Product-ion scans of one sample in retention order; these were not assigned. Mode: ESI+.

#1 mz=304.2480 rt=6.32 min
53.0025 / 511
55.0544 / 909
69.0701 / 6309
111.1165 / 10000
199.1687 / 1282

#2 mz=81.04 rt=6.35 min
53.9980 / 4084
54.0344 / 10000

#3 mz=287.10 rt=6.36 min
55.0547 / 892
69.0700 / 10000
87.0904 / 493
111.1164 / 9224
287.1005 / 3286

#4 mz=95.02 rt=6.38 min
53.9978 / 10000
54.0343 / 7661
68.0497 / 731

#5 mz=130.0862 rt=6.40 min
57.0701 / 477
58.0655 / 828
67.0545 / 548
73.0283 / 403
84.0445 / 704
84.0811 / 5278
88.0762 / 566
94.0650 / 550
95.0487 / 545
112.0758 / 10000
130.0865 / 4314

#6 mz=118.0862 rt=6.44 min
58.0653 / 10000
59.0731 / 1942
76.0754 / 4153
100.0757 / 4158
118.0861 / 9883

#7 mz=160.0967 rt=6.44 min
56.0498 / 788
69.0335 / 765
70.0650 / 897
86.0597 / 803
98.0601 / 2668
100.0754 / 10000
101.0599 / 1021
142.0863 / 2627
160.0967 / 2039

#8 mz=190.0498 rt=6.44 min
65.0387 / 446
69.9256 / 416
89.0381 / 964
91.9652 / 452
116.0498 / 2832
135.1215 / 495
162.0550 / 10000
190.0508 / 4448

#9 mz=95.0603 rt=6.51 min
53.9978 / 10000
54.0343 / 8564
68.0491 / 435
95.0601 / 4902

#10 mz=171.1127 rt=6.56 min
55.0547 / 858
57.0574 / 763
72.0445 / 2340
84.0810 / 862
89.0708 / 1041
108.0805 / 728
125.1077 / 10000
171.1132 / 7354

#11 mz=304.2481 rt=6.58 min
53.0025 / 549
55.0544 / 1175
69.0701 / 7188
111.1165 / 10000
199.1685 / 1407

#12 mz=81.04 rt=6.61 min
53.9978 / 3992
54.0343 / 10000

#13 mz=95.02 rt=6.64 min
53.9979 / 10000
54.0340 / 7754
68.0497 / 839

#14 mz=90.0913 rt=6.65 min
70.0650 / 1015
72.0806 / 10000
90.0914 / 4626

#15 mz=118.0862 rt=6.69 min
58.0653 / 6094
59.0731 / 2023
76.0755 / 1844
100.0757 / 1984
118.0860 / 10000

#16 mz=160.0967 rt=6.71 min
56.0498 / 481
59.0494 / 427
70.0650 / 499
86.0597 / 429
98.0603 / 2023
100.0756 / 10000
101.0599 / 1030
142.0867 / 2283
160.0966 / 2192

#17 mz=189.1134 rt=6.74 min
62.9820 / 1302
64.9275 / 551
66.0341 / 4407
106.9041 / 674
107.0605 / 10000
123.9650 / 441
124.9686 / 438
148.0872 / 3994
172.2145 / 408
189.1129 / 7549

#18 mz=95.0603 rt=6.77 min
53.9978 / 10000
54.0344 / 8418
68.0497 / 424
95.0602 / 3906

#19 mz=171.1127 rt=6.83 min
55.0543 / 1378
57.0574 / 563
72.0447 / 4119
84.0811 / 1085
89.0709 / 2029
108.0806 / 452
112.0759 / 1271
125.1077 / 10000
126.0904 / 421
171.1134 / 8848

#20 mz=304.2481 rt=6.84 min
53.0025 / 504
55.0544 / 1044
69.0701 / 6040
111.1165 / 10000
199.1686 / 1122

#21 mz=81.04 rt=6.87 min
53.9978 / 3904
54.0343 / 10000

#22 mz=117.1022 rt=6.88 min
59.0494 / 498
72.0445 / 5361
74.0966 / 10000
100.0755 / 5977
117.1027 / 1705

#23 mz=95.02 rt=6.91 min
53.9979 / 10000
54.0344 / 8569
68.0497 / 848

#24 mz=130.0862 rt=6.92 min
57.0701 / 898
58.0656 / 3582
71.0601 / 880
74.0965 / 891
84.0804 / 6108
88.0754 / 1029
89.0596 / 662
89.1251 / 546
112.0759 / 10000
127.9753 / 770
130.0868 / 6304

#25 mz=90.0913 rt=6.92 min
70.0650 / 1085
72.0805 / 10000
90.0913 / 5088

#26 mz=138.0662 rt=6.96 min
52.9826 / 1875
73.1065 / 1780
94.0650 / 5272
110.0598 / 10000

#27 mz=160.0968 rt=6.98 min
69.0335 / 986
86.0597 / 535
98.0605 / 1952
100.0757 / 10000
101.0599 / 551
142.0868 / 2014
160.0970 / 1058

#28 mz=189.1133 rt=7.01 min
66.0341 / 4246
107.0605 / 10000
148.0871 / 4529
189.1130 / 7769

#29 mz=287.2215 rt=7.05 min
55.0543 / 706
69.0701 / 10000
111.1164 / 9023
144.1030 / 1458

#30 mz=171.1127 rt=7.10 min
55.0543 / 1547
57.0574 / 1278
72.0446 / 4568
83.0852 / 657
84.0445 / 487
89.0708 / 2323
108.0806 / 571
112.0759 / 1178
125.1078 / 10000
171.1135 / 8066

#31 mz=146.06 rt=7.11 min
61.0398 / 694
62.9294 / 10000
87.0188 / 439
104.0449 / 1328
121.9667 / 4636
122.9696 / 4434

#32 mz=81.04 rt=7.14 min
53.9978 / 3638
54.0343 / 10000

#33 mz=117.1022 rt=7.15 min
72.0445 / 5835
74.0965 / 10000
100.0756 / 6494
117.1028 / 3215

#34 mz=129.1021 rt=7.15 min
53.0023 / 642
69.0701 / 6396
83.0601 / 2590
86.0962 / 10000
88.0754 / 4070
111.0555 / 1176
112.0760 / 9131
129.1015 / 9370

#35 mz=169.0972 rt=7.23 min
54.0340 / 691
65.0389 / 768
68.0497 / 455
95.0603 / 2028
96.0687 / 748
97.0759 / 1626
105.0367 / 1284
110.0600 / 4011
111.0444 / 612
123.0550 / 10000
125.0708 / 1729
152.0714 / 5518

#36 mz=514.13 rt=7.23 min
65.0388 / 644
110.0600 / 5732
111.0444 / 639
152.0714 / 10000
232.0263 / 7720
249.0536 / 3137

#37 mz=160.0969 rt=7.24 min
56.0498 / 518
69.0336 / 1871
70.0651 / 2137
86.0598 / 1638
98.0603 / 6362
98.0961 / 619
100.0756 / 10000
124.0750 / 693
142.0866 / 7109
160.0970 / 3745

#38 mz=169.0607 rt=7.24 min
54.0340 / 706
68.0493 / 445
81.0448 / 439
95.0602 / 1744
96.0685 / 960
97.0758 / 1863
105.0367 / 513
110.0598 / 1598
123.0549 / 10000
125.0706 / 1750
152.0712 / 1968
169.0601 / 1815

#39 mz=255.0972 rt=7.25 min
53.0391 / 1099
56.0499 / 828
81.0338 / 4949
84.0445 / 10000
109.0289 / 3979
126.0554 / 1633
129.0656 / 621
130.0503 / 7739
147.0770 / 430

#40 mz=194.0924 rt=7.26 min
96.0445 / 437
110.0599 / 1273
126.0556 / 1543
136.0394 / 563
153.0651 / 10000

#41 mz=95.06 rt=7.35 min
53.9979 / 10000
54.0344 / 6284
68.0498 / 1587
95.0602 / 8140

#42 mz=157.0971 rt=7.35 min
55.0181 / 1631
55.0547 / 522
56.0498 / 507
57.0337 / 442
70.0651 / 1228
71.0493 / 1514
83.0600 / 776
98.0602 / 1993
99.0438 / 503
111.0553 / 1573
111.0919 / 2625
116.0711 / 10000
157.0983 / 1164

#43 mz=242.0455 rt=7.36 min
90.0646 / 461
96.0685 / 598
125.1092 / 428
139.0238 / 3044
152.0321 / 10000
201.0068 / 3823

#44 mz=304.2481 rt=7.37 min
53.0025 / 598
55.0545 / 1287
69.0701 / 7871
111.1165 / 10000
130.0657 / 470
199.1684 / 1001

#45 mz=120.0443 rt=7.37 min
65.0388 / 6714
92.0497 / 10000
120.0441 / 7686

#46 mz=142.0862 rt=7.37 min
55.0547 / 301
56.0498 / 968
68.0497 / 6934
96.0809 / 6738
100.0755 / 4858
114.0912 / 358
142.0864 / 10000

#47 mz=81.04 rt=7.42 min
53.9978 / 3608
54.0343 / 10000

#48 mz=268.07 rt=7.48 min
88.0395 / 751
98.9839 / 2998
123.0678 / 503
133.0390 / 664
138.0249 / 619
148.0632 / 1255
166.0202 / 1644
181.0430 / 10000

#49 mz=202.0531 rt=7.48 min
62.0602 / 782
70.9947 / 1071
84.0803 / 668
85.0644 / 854
102.0910 / 2563
138.0371 / 1753
139.0455 / 4128
184.0422 / 10000
202.0524 / 1047

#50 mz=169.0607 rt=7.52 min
54.0343 / 781
81.0448 / 565
84.0446 / 449
95.0602 / 1823
96.0684 / 1399
97.0758 / 2208
123.0549 / 10000
125.0707 / 2261
169.0603 / 2465

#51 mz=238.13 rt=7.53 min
64.9276 / 4883
117.0547 / 1278
173.8680 / 603
191.8784 / 10000
214.8949 / 5488

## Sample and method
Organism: Homo sapiens
Mass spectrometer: Q Exactive
Preparation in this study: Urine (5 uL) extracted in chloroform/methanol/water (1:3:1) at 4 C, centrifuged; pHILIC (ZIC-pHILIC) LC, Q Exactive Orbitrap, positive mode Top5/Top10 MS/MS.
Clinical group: resistant hypertension patients
Smoking: ExSmoker
Method: pHILIC, Q Exactive, positive mode MS/MS
Material: urine
Extract: chloroform/methanol/water (1:3:1)
Project: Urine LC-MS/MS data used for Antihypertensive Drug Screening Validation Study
